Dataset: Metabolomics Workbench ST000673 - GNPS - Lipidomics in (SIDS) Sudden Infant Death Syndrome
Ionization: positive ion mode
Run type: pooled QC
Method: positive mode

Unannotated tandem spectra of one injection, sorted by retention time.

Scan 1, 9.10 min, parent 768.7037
mz <- c(768.698, 750.706, 750.661, 750.629, 709.488, 686.663, 686.637, 681.592, 681.567, 680.563, 663.578, 647.645, 627.540, 579.535, 369.352, 184.074, 102.128, 101.109, 100.116, 88.113, 75.103, 74.098)
intensity <- c(100, 3, 1, 3, 1, 4, 10, 3, 5, 1, 1, 2, 8, 9, 3, 20, 33, 2, 3, 5, 2, 3)

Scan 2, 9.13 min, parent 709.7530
mz <- c(709.761, 691.610, 674.584, 673.584, 646.666, 622.645, 429.370, 372.359, 371.356, 370.355, 369.349, 368.338, 306.238, 305.238, 304.234, 303.231, 243.217, 234.225, 162.135, 161.134, 147.116, 88.114)
intensity <- c(14, 4, 93, 3, 8, 4, 7, 38, 100, 86, 33, 10, 3, 6, 7, 4, 3, 3, 3, 3, 3, 9)

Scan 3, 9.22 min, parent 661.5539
mz <- c(661.558, 643.640, 643.588, 642.650, 642.614, 641.639, 626.596, 369.349, 368.176, 363.354, 293.305, 293.211, 292.297, 279.289, 275.200, 259.247, 247.242, 243.208, 219.209, 219.167, 215.177, 147.116)
intensity <- c(53, 66, 3, 3, 3, 4, 4, 100, 3, 3, 12, 16, 19, 3, 6, 5, 7, 6, 3, 4, 3, 5)

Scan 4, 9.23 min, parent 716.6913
mz <- c(716.692, 680.614, 59.063)
intensity <- c(100, 2, 26)

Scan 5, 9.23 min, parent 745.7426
mz <- c(745.738, 184.074, 88.114, 88.077)
intensity <- c(100, 2, 46, 4)

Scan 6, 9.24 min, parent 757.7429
mz <- c(757.742, 755.297, 697.589, 696.578, 637.550, 398.299, 338.245, 337.242, 184.072, 100.113, 83.088)
intensity <- c(100, 1, 18, 1, 1, 1, 4, 7, 2, 26, 2)

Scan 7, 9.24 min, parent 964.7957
mz <- c(964.787, 946.786, 929.758, 911.747, 877.681, 649.518, 649.488, 647.507, 645.489, 629.557, 627.538, 625.512, 623.498, 603.534, 601.520, 575.506, 339.292, 337.258, 309.218)
intensity <- c(100, 3, 69, 2, 2, 3, 2, 6, 2, 2, 9, 2, 2, 32, 19, 3, 1, 1, 3)

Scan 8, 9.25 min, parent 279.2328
mz <- c(279.232, 237.171, 219.094, 219.055, 219.017, 205.089, 201.046, 178.069, 173.130, 173.049, 159.034, 158.997, 158.015, 149.023, 128.060, 121.030, 98.976, 95.088, 88.114, 81.072, 77.040, 67.055)
intensity <- c(18, 2, 5, 18, 2, 10, 41, 3, 2, 5, 23, 42, 3, 100, 3, 5, 46, 3, 13, 3, 3, 3)

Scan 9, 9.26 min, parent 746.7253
mz <- c(746.730, 729.713, 728.661, 711.634, 688.585, 688.560, 687.591, 686.627, 680.616, 664.640, 645.593, 640.619, 518.436, 501.377, 369.354, 360.360, 184.073, 111.093, 102.128, 89.117, 88.113, 88.079)
intensity <- c(100, 2, 3, 2, 6, 2, 2, 3, 6, 2, 2, 2, 2, 1, 3, 1, 16, 2, 6, 7, 40, 3)

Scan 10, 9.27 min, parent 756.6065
mz <- c(756.605, 721.604, 696.584, 416.308, 397.291, 369.353, 337.274, 337.241, 184.074, 100.116, 88.116)
intensity <- c(100, 1, 33, 1, 1, 2, 1, 14, 8, 1, 1)

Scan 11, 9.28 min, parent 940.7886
mz <- c(940.791, 922.791, 905.755, 887.750, 649.517, 625.517, 623.502, 621.480, 603.532, 601.521, 579.525, 578.524, 577.519, 575.505, 311.237)
intensity <- c(69, 2, 100, 2, 12, 3, 12, 3, 19, 3, 4, 5, 13, 4, 3)

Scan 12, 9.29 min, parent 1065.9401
mz <- c(1065.954, 1048.863, 1048.819, 1005.791, 922.766, 895.733, 783.559, 675.669, 640.617, 640.598, 391.285, 308.303, 282.281, 279.158, 184.079, 149.027)
intensity <- c(53, 71, 5, 5, 34, 24, 32, 8, 31, 12, 100, 9, 14, 3, 13, 21)

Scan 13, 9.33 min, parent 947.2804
mz <- c(947.284, 59.064)
intensity <- c(100, 4)

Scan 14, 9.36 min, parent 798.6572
mz <- c(798.649, 781.641, 780.548, 713.582, 680.612, 577.516, 575.501, 527.410, 525.393, 520.506, 501.392, 499.379, 408.308, 391.286, 279.155, 261.149, 184.073, 167.036, 161.134, 149.024, 102.129, 88.114)
intensity <- c(100, 1, 1, 2, 1, 3, 22, 2, 8, 1, 6, 2, 1, 17, 1, 1, 4, 1, 2, 2, 1, 1)

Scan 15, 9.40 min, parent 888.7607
mz <- c(888.755, 871.739, 853.727, 615.499, 603.533, 601.522, 597.490, 591.497, 589.483, 577.519, 575.500, 573.483, 569.458, 551.506, 543.442, 285.237, 277.217)
intensity <- c(100, 89, 7, 49, 3, 4, 3, 10, 35, 30, 9, 2, 8, 2, 2, 2, 11)

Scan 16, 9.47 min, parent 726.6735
mz <- c(726.665, 708.703, 708.682, 685.444, 667.475, 644.618, 543.496, 537.477, 523.470, 509.454, 495.433, 481.425, 467.407, 453.416, 453.389, 441.418, 439.378, 337.286, 183.174, 88.113)
intensity <- c(100, 1, 1, 1, 1, 1, 1, 4, 2, 12, 3, 13, 9, 1, 4, 1, 2, 1, 1, 10)

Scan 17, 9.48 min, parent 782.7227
mz <- c(782.717, 723.491, 599.502, 551.507, 184.073, 88.114)
intensity <- c(100, 11, 9, 15, 90, 36)

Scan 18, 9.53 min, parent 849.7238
mz <- c(846.961, 845.668, 832.670, 790.622, 762.596, 761.583, 575.514, 548.475, 520.442, 355.071, 184.073, 103.132, 103.088, 102.129, 102.091, 101.110, 100.110, 60.083)
intensity <- c(3, 6, 6, 2, 80, 14, 4, 4, 2, 3, 12, 14, 5, 100, 2, 6, 2, 2)

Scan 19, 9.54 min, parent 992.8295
mz <- c(975.818, 975.736, 957.784, 932.641, 923.755, 905.725, 770.631, 677.540, 675.525, 673.524, 673.492, 657.592, 655.559, 653.552, 647.486, 646.489, 631.564, 629.560, 617.497, 603.525, 309.217, 100.114)
intensity <- c(13, 8, 100, 12, 6, 14, 8, 5, 9, 6, 6, 7, 12, 10, 17, 9, 17, 6, 6, 6, 5, 9)

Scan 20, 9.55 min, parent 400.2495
mz <- c(400.251, 383.278, 382.401, 365.137, 88.114, 74.102)
intensity <- c(35, 19, 7, 2, 100, 2)

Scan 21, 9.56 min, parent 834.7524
mz <- c(834.743, 832.078, 817.696, 775.555, 775.510, 651.535, 603.533, 589.478, 577.517, 575.503, 561.454, 549.487, 547.472, 523.471, 521.457, 313.272, 184.072, 88.113)
intensity <- c(100, 1, 5, 1, 1, 1, 10, 1, 12, 15, 2, 9, 2, 18, 3, 1, 2, 21)

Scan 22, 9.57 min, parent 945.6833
mz <- c(928.794, 927.839, 910.789, 892.785, 885.567, 872.690, 860.613, 858.716, 795.648, 632.584, 632.531, 630.556, 628.561, 628.533, 627.539, 607.556, 606.556, 600.517, 599.492, 578.521)
intensity <- c(2, 3, 100, 9, 4, 3, 2, 12, 6, 3, 2, 3, 3, 8, 3, 7, 3, 3, 3, 2)

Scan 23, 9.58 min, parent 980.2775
mz <- c(980.277, 963.729, 963.245, 898.684, 655.490, 503.108, 429.088, 415.036, 369.125, 355.069, 341.019, 295.104, 291.233, 281.053, 221.084, 207.031, 147.066)
intensity <- c(100, 20, 1, 1, 2, 10, 11, 2, 1, 7, 4, 1, 1, 7, 3, 1, 1)

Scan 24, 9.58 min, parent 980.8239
mz <- c(963.727, 655.494, 503.106, 429.088, 355.069, 291.232, 281.051)
intensity <- c(100, 10, 2, 3, 2, 8, 2)

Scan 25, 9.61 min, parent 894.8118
mz <- c(877.715, 859.773, 859.715, 621.533, 620.530, 605.546, 603.533, 601.509, 600.506, 599.492, 598.490, 597.478, 596.472, 595.515, 595.469, 594.521, 579.531, 578.520, 577.517, 575.503, 262.224, 261.221)
intensity <- c(100, 14, 12, 6, 5, 6, 34, 9, 7, 97, 87, 79, 44, 5, 12, 3, 25, 4, 58, 14, 4, 5)

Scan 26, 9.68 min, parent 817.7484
mz <- c(800.681, 782.672, 602.521, 600.506, 599.502, 576.503, 574.488, 573.489, 572.473, 571.470, 548.475, 546.458, 545.455, 544.443, 543.438, 522.459, 521.455, 520.444, 519.440, 518.429, 517.424, 261.220)
intensity <- c(64, 15, 24, 58, 22, 16, 31, 12, 34, 13, 14, 31, 17, 30, 16, 100, 60, 57, 35, 38, 20, 10)

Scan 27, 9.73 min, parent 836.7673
mz <- c(836.762, 834.068, 819.710, 605.555, 577.519, 575.503, 563.469, 549.488, 537.453, 88.114)
intensity <- c(100, 1, 2, 1, 38, 1, 1, 10, 1, 29)

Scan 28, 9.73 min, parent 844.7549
mz <- c(827.704, 809.692, 603.527, 602.523, 601.510, 600.505, 599.495, 598.491, 597.486, 575.496, 574.490, 573.480, 572.474, 571.464, 549.479, 548.475, 547.466, 546.461, 545.453, 544.444, 262.225, 261.221)
intensity <- c(100, 12, 8, 6, 24, 13, 68, 44, 11, 10, 7, 23, 16, 7, 77, 70, 81, 55, 28, 6, 6, 7)

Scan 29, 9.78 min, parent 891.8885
mz <- c(874.821, 874.780, 874.751, 856.750, 856.724, 831.648, 809.641, 804.663, 618.514, 617.516, 604.521, 602.517, 592.490, 591.498, 590.475, 578.518, 577.517, 576.506, 575.503, 573.499, 116.143, 88.114)
intensity <- c(31, 44, 93, 42, 47, 30, 24, 32, 100, 27, 25, 27, 26, 24, 28, 66, 57, 51, 40, 24, 93, 39)

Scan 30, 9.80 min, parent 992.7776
mz <- c(992.767, 975.815, 975.779, 975.694, 957.771, 905.727, 905.688, 874.704, 792.695, 673.511, 671.500, 669.493, 647.532, 647.505, 647.482, 645.494, 601.517, 345.283, 203.184, 116.144, 88.115, 74.098)
intensity <- c(100, 1, 2, 2, 1, 1, 1, 1, 1, 2, 7, 1, 1, 7, 1, 2, 1, 1, 1, 17, 1, 1)

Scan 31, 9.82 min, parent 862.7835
mz <- c(862.779, 845.717, 603.535, 589.482, 577.518, 575.504, 563.465, 551.503, 549.489, 547.470, 88.114)
intensity <- c(100, 4, 9, 2, 15, 23, 1, 2, 7, 1, 44)

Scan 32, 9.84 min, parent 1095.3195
mz <- c(1095.314, 59.062)
intensity <- c(100, 8)

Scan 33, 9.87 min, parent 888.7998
mz <- c(888.792, 885.969, 871.733, 615.498, 603.533, 601.518, 591.498, 589.481, 577.518, 575.503, 573.484, 339.291, 88.113, 88.075)
intensity <- c(100, 1, 10, 2, 10, 17, 1, 2, 31, 19, 2, 1, 32, 1)

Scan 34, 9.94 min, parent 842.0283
mz <- c(824.735, 823.793, 740.991, 579.540, 577.540, 575.507, 553.498, 552.495, 523.460, 339.283, 237.241, 231.172, 184.072, 102.127, 89.118, 88.115)
intensity <- c(84, 17, 16, 42, 42, 98, 27, 27, 53, 11, 36, 35, 100, 49, 5, 47)

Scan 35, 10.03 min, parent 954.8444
mz <- c(954.841, 937.727, 919.789, 355.066, 102.129, 101.108, 100.111, 88.114, 74.098, 60.083)
intensity <- c(100, 1, 1, 1, 24, 1, 1, 2, 2, 1)

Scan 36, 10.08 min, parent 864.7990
mz <- c(864.793, 847.731, 605.548, 591.502, 579.530, 577.518, 551.502, 549.482, 88.114, 59.063)
intensity <- c(100, 2, 2, 1, 2, 9, 10, 1, 22, 1)

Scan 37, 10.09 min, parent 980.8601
mz <- c(980.858, 963.727, 963.687, 945.812, 504.111, 503.110, 430.091, 429.376, 429.091, 355.066, 281.055, 102.128, 101.108, 100.113, 88.113)
intensity <- c(100, 2, 1, 1, 1, 1, 1, 1, 1, 1, 1, 24, 1, 1, 1)

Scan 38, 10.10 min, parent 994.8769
mz <- c(977.839, 928.751, 911.481, 907.725, 879.711, 852.709, 851.709, 820.742, 625.518, 533.462, 517.487, 446.363, 445.363, 430.382, 429.373, 116.144, 89.116, 88.113)
intensity <- c(3, 3, 5, 6, 4, 6, 18, 4, 4, 3, 3, 2, 14, 11, 80, 100, 5, 41)

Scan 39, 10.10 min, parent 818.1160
mz <- c(601.524, 579.526, 577.527, 573.506, 551.496, 521.458, 518.527, 518.504, 184.073)
intensity <- c(72, 14, 70, 28, 41, 100, 66, 40, 71)

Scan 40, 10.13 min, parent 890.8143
mz <- c(890.808, 873.752, 617.510, 605.548, 603.532, 591.491, 589.484, 579.533, 577.517, 575.503, 88.114)
intensity <- c(100, 5, 2, 1, 3, 1, 1, 16, 14, 2, 18)

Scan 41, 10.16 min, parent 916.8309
mz <- c(916.824, 899.766, 856.743, 617.512, 615.492, 605.549, 603.533, 601.507, 88.114)
intensity <- c(100, 4, 1, 1, 1, 23, 4, 1, 18)

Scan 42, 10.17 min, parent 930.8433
mz <- c(930.840, 913.727, 912.867, 601.527, 102.129, 88.113, 75.102, 74.099)
intensity <- c(100, 1, 1, 1, 15, 2, 1, 5)

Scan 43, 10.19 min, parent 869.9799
mz <- c(852.823, 782.562, 768.605, 599.494, 598.611, 597.460, 596.479, 587.604, 576.498, 575.493, 572.567, 571.466, 554.514, 184.070, 116.146, 88.112)
intensity <- c(12, 100, 4, 5, 3, 11, 7, 5, 8, 5, 3, 11, 7, 13, 3, 9)

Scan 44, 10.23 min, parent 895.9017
mz <- c(878.858, 878.783, 878.725, 860.704, 830.666, 808.584, 624.513, 622.550, 598.589, 598.486, 580.530, 579.538, 578.511, 576.498, 575.503, 574.497, 551.497, 184.070, 117.147, 116.144, 89.117, 88.114)
intensity <- c(7, 7, 18, 9, 8, 40, 7, 9, 24, 8, 8, 14, 11, 8, 11, 8, 15, 6, 17, 100, 9, 34)

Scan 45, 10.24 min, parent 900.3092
mz <- c(900.313, 883.764, 882.761, 865.753, 864.746, 627.525, 626.521, 625.517, 605.540, 604.537, 603.527, 602.521, 601.513, 600.505, 599.501, 598.489, 595.847, 578.522, 577.511, 576.505, 575.500, 339.289)
intensity <- c(10, 63, 38, 8, 6, 15, 22, 8, 24, 44, 68, 100, 83, 92, 42, 11, 5, 6, 12, 19, 10, 4)

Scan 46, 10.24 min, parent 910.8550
mz <- c(893.757, 892.844, 828.716, 637.516, 630.618, 625.517, 623.502, 613.518, 612.605, 611.501, 601.517, 591.532, 589.517, 577.516, 563.503, 339.289, 337.273, 327.290, 287.236, 269.226, 262.252, 203.179)
intensity <- c(36, 62, 5, 10, 7, 11, 26, 21, 14, 19, 3, 19, 100, 14, 11, 3, 4, 5, 8, 6, 8, 4)

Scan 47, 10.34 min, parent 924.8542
mz <- c(921.833, 907.774, 889.763, 651.534, 627.535, 625.519, 623.503, 603.534, 601.519, 577.519, 575.504, 339.291, 337.275, 313.255, 295.242, 287.238, 269.228, 265.254, 203.180)
intensity <- c(2, 55, 5, 35, 13, 73, 10, 100, 11, 35, 5, 13, 2, 8, 2, 10, 7, 3, 6)

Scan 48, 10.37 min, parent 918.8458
mz <- c(918.845, 615.899, 614.895, 613.891, 612.887, 88.114)
intensity <- c(12, 6, 68, 100, 9, 2)

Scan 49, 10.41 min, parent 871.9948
mz <- c(854.842, 854.820, 854.774, 784.585, 601.508, 600.622, 599.505, 598.589, 598.491, 597.490, 576.510, 575.519, 575.506, 574.606, 574.579, 574.485, 573.489, 572.578, 550.509, 288.238, 250.249, 184.073)
intensity <- c(21, 46, 8, 100, 21, 18, 25, 25, 42, 4, 7, 10, 26, 27, 19, 35, 33, 67, 7, 7, 5, 14)

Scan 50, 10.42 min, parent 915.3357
mz <- c(915.330, 614.893, 613.890, 612.883, 611.877, 610.871, 609.863)
intensity <- c(100, 1, 10, 26, 42, 39, 4)

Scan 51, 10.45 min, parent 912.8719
mz <- c(895.768, 894.861, 639.533, 632.632, 630.618, 628.596, 627.531, 625.516, 615.536, 614.620, 613.514, 611.500, 599.504, 591.533, 589.515, 565.521, 339.289, 327.290, 287.237, 269.226, 264.268, 203.179)
intensity <- c(24, 100, 6, 5, 7, 3, 6, 24, 7, 20, 22, 6, 6, 96, 4, 8, 4, 4, 9, 6, 15, 4)

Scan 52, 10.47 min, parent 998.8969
mz <- c(998.901, 980.942, 855.741, 826.759, 825.772, 677.559, 116.145, 102.129, 89.117, 88.114)
intensity <- c(100, 1, 1, 1, 1, 1, 11, 1, 2, 10)

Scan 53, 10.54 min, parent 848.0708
mz <- c(830.819, 829.819, 760.593, 723.341, 603.510, 602.510, 578.528, 577.526, 577.499, 576.496, 575.502, 574.489, 573.509, 566.586, 551.503, 550.537, 550.507, 550.487, 549.529, 549.487, 548.577, 239.228)
intensity <- c(7, 7, 35, 8, 8, 20, 9, 7, 9, 6, 100, 26, 8, 6, 61, 6, 9, 7, 9, 55, 9, 6)

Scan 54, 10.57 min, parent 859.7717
mz <- c(859.770, 842.754, 841.779, 758.570, 603.532, 602.532, 586.529, 585.532, 579.533, 578.536, 578.520, 578.502, 577.517, 575.505, 564.539, 562.524, 552.519, 552.493, 551.532, 551.496, 339.291)
intensity <- c(100, 1, 1, 2, 22, 1, 2, 1, 7, 1, 2, 1, 31, 4, 2, 2, 1, 1, 1, 2, 1)

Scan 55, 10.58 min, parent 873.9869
mz <- c(856.841, 856.742, 786.617, 786.586, 758.563, 602.523, 601.512, 600.617, 600.506, 599.503, 578.521, 577.524, 576.611, 576.501, 575.506, 574.607, 574.587, 574.500, 574.473, 573.480, 552.499, 184.072)
intensity <- c(17, 43, 19, 28, 32, 26, 14, 20, 100, 28, 16, 15, 12, 98, 78, 9, 16, 14, 18, 12, 8, 10)

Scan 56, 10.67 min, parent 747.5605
mz <- c(747.558, 606.567, 379.279, 379.215, 369.350, 319.193, 287.273, 257.226, 245.230, 243.211, 233.226, 229.189, 219.214, 184.074, 161.131, 147.116, 135.116)
intensity <- c(100, 1, 1, 8, 21, 17, 1, 1, 1, 1, 1, 1, 1, 2, 2, 1, 1)

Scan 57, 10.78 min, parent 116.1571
mz <- c(88.115, 74.099, 72.083, 58.069)
intensity <- c(3, 100, 12, 17)

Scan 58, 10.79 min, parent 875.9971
mz <- c(872.978, 858.769, 760.581, 605.541, 604.550, 604.527, 603.526, 602.623, 602.520, 601.516, 590.540, 579.523, 578.564, 578.526, 577.524, 576.507, 575.689, 575.505, 574.603, 551.490, 265.248)
intensity <- c(5, 19, 5, 3, 4, 6, 4, 6, 100, 33, 4, 4, 3, 73, 39, 94, 3, 44, 3, 2, 3)

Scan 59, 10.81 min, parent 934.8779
mz <- c(934.868, 917.846, 917.778, 916.866, 660.589, 637.589, 636.587, 635.586, 634.581, 633.574, 632.567, 631.557, 608.563, 607.556, 606.542, 605.541, 604.537, 603.532, 602.514, 579.523, 102.128, 74.099)
intensity <- c(100, 2, 1, 1, 1, 2, 2, 16, 15, 8, 2, 1, 1, 2, 3, 9, 9, 4, 1, 1, 1, 1)

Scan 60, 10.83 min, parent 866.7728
mz <- c(864.039, 593.549, 581.677, 581.473, 581.296, 581.113, 580.922, 580.541, 579.532, 577.684, 565.519, 327.290, 253.253)
intensity <- c(2, 4, 3, 19, 2, 5, 3, 4, 100, 3, 4, 2, 5)

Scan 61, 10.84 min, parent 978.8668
mz <- c(978.867, 961.836, 943.810, 925.802, 872.769, 871.777, 679.587, 677.565, 657.580, 633.585, 631.577, 631.560, 629.569, 605.548, 603.547, 603.524, 601.537, 601.506, 577.516, 267.270, 130.159, 102.128)
intensity <- c(100, 2, 1, 1, 2, 1, 17, 28, 2, 2, 2, 3, 1, 17, 1, 1, 2, 2, 1, 3, 6, 1)

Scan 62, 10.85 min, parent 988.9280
mz <- c(988.920, 971.839, 971.814, 971.781, 970.966, 970.938, 953.964, 953.813, 953.630, 872.803, 872.773, 689.573, 643.599, 643.574, 632.609, 631.561, 139.127, 139.085, 116.142, 102.129, 88.114, 74.097)
intensity <- c(100, 1, 1, 1, 1, 4, 1, 1, 1, 1, 2, 1, 1, 1, 1, 1, 1, 1, 1, 13, 4, 1)

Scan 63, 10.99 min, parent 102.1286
mz <- c(102.129, 74.099, 72.083, 60.084, 60.048, 58.069, 57.072)
intensity <- c(100, 31, 9, 23, 39, 49, 2)
